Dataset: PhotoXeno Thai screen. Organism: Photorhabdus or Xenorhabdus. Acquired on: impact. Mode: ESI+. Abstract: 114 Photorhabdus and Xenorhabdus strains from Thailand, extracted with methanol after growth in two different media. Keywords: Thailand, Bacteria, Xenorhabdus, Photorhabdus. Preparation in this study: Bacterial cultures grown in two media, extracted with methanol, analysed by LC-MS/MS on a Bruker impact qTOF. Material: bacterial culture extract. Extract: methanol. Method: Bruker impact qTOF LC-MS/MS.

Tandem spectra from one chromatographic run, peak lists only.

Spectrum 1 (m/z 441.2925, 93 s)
strong (>30%): 175.0337 441.2975
medium (5-30%): 176.0370 315.1566
weak (<5%): 158.0184 204.0617 327.0804

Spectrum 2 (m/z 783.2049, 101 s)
strong (>30%): 175.0340
medium (5-30%): 176.0375 327.0799 479.1236 480.1276

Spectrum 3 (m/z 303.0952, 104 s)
strong (>30%): 102.9282 120.9400 130.9595 134.9556 140.0699 141.0708 176.9668
medium (5-30%): 103.0534 130.9357 136.0630 163.1225 165.1008 182.0812 202.9577

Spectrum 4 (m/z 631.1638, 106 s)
strong (>30%): 175.0338
medium (5-30%): 176.0369 327.0780 479.1244 480.1251
weak (<5%): 204.0613

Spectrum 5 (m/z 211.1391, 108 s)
strong (>30%): 136.0986 151.1223
medium (5-30%): 95.0595 98.0595 106.0636 120.0801 121.0753 123.0908 137.1045 138.1275 149.1071 152.1275 154.0725 193.1337

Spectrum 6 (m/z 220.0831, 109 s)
strong (>30%): 95.0590 119.0482 123.0431 136.0752 191.0857
medium (5-30%): 103.0535 107.0483 118.0632 147.0430 165.0564 177.1022 190.0774 192.0924
weak (<5%): 179.1169

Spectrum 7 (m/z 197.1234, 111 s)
strong (>30%): 134.0834 150.0908 161.1073 162.1152 164.1075 165.1093
medium (5-30%): 98.0583 102.0362 108.0796 120.0802 122.0600 133.0764 136.1109 176.1069

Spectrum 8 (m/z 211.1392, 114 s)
strong (>30%): 136.0988 151.1224
medium (5-30%): 95.0592 121.0751 122.0826 123.0907 135.0910 137.1025 152.1258 193.1337
weak (<5%): 165.1386

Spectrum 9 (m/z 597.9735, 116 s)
strong (>30%): 138.0547 168.0658 170.0816 188.0916
medium (5-30%): 96.0440 126.0544 128.0700 146.0795 204.0865 218.0657 405.1521 421.1486 423.1622 597.9770

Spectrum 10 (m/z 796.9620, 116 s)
strong (>30%): 138.0547 170.0811 188.0917
medium (5-30%): 168.0654 189.0958 204.0862 218.0656 405.1499 421.1446 566.2192 587.2236 587.7286 608.2291 796.9676

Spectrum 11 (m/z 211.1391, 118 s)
strong (>30%): 136.0989 151.1223
medium (5-30%): 121.0751 122.0821 123.0912 135.0910 152.1258 193.1335
weak (<5%): 95.0593 137.1031 165.1382

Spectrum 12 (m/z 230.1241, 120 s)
strong (>30%): 155.0601 212.1179
medium (5-30%): 95.0593 116.0695 118.0642 121.0751 126.0903 130.0638 156.0681 157.0758 169.0773 183.0918 184.0887 213.1218

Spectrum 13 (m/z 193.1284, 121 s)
strong (>30%): 144.0437 150.0902 164.1067
medium (5-30%): 116.0486 120.0805 122.0589 123.0897 136.1116 148.1116 151.1232 154.0728 162.0558 162.1151 176.1065

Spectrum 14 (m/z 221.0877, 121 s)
strong (>30%): 130.0638 191.0861
medium (5-30%): 134.0959 136.0747 147.0900 149.1069 151.1230 161.1069 175.0845 177.1015 189.0696 190.0766 192.0924 221.0909

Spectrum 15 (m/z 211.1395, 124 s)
strong (>30%): 136.0989 151.1225
medium (5-30%): 121.0754 122.0825 123.0910 135.0911 152.1259 193.1334
weak (<5%): 95.0595 137.1026 165.1387

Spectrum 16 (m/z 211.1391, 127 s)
strong (>30%): 136.0989 151.1224
medium (5-30%): 121.0752 123.0908 135.0911 152.1260 165.1018 193.1332
weak (<5%): 95.0590 122.0823 137.1032 165.1386

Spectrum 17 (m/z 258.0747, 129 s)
strong (>30%): 133.0095 156.1013 164.0705 191.1180 242.0637
medium (5-30%): 120.0803 121.0109 150.0534 152.0704 170.0606 173.0297 196.0850 210.0763 243.0665

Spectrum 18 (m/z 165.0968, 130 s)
strong (>30%): 108.0664 109.0746 121.0755 122.0823 137.0710 150.0777
medium (5-30%): 106.0650 107.0603 122.0555 134.0958 136.1107 137.1064 149.0710 151.0829

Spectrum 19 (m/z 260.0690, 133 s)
strong (>30%): 133.0101 242.0630
medium (5-30%): 110.0592 115.0525 121.0101 134.0153 136.0743 151.0867 156.0998 173.0289 174.0373 192.0928 216.0863 243.0651

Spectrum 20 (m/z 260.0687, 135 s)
strong (>30%): 133.0100 242.0634
medium (5-30%): 103.0533 110.0598 113.0585 121.0097 130.0633 134.0143 147.0260 173.0307 174.0376 191.0851 216.0832 243.0659

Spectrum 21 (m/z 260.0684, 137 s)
strong (>30%): 133.0101 242.0633
medium (5-30%): 105.0319 110.0595 121.0099 134.0147 151.0860 161.0063 173.0285 174.0365 191.0849 192.0924 216.0848 243.0655

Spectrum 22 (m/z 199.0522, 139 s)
strong (>30%): 98.0592 115.0539 124.1115 154.0728 169.1339 170.0600 171.0667 197.1260
medium (5-30%): 100.0754 105.0318 109.0745 131.0476 143.0717 153.0667

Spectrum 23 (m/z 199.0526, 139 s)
strong (>30%): 98.0591 115.0537 124.1115 144.0570 149.1060 154.0725 169.1336 170.0607 171.0677 197.1282
medium (5-30%): 105.0332 118.0654 128.0614 131.0487

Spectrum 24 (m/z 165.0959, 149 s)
strong (>30%): 108.0676 121.0753 122.0830 137.0704 137.1069
medium (5-30%): 96.0448 107.0604 109.0760 120.0792 122.0477 134.0931 136.1174 140.0456 150.0792

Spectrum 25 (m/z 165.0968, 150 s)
strong (>30%): 109.0754 121.0752 122.0815 137.0701 137.1060 150.0779
medium (5-30%): 106.0646 107.0576 108.0686 120.0819 122.0461 134.0922 136.1120 138.0739

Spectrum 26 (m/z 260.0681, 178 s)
strong (>30%): 133.0099 242.0634
medium (5-30%): 103.0525 121.0099 134.0145 147.0255 161.0065 170.0603 172.0210 173.0292 174.0367 216.0851 243.0661
weak (<5%): 175.0429

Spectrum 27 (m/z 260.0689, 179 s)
strong (>30%): 133.0099 242.0633
medium (5-30%): 121.0097 134.0142 147.0256 161.0067 172.0208 173.0299 174.0369 216.0848 243.0664
weak (<5%): 135.0058 140.0499 170.0613

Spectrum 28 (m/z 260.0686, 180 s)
strong (>30%): 133.0100 242.0634
medium (5-30%): 121.0098 134.0149 147.0262 161.0058 173.0289 174.0368 216.0836 243.0663
weak (<5%): 103.0536 170.0595 175.0438 197.1072

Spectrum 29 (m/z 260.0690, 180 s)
strong (>30%): 133.0101 242.0632
medium (5-30%): 121.0097 134.0141 135.0061 147.0256 161.0057 170.0607 172.0215 173.0288 174.0369 216.0840 243.0667 244.0587

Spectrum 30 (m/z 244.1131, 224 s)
strong (>30%): 134.0954 138.0906 140.1060 180.1014
medium (5-30%): 96.0431 98.0585 110.0587 111.0435 113.0581 120.0796 124.0757 152.0690 152.1071 198.1109
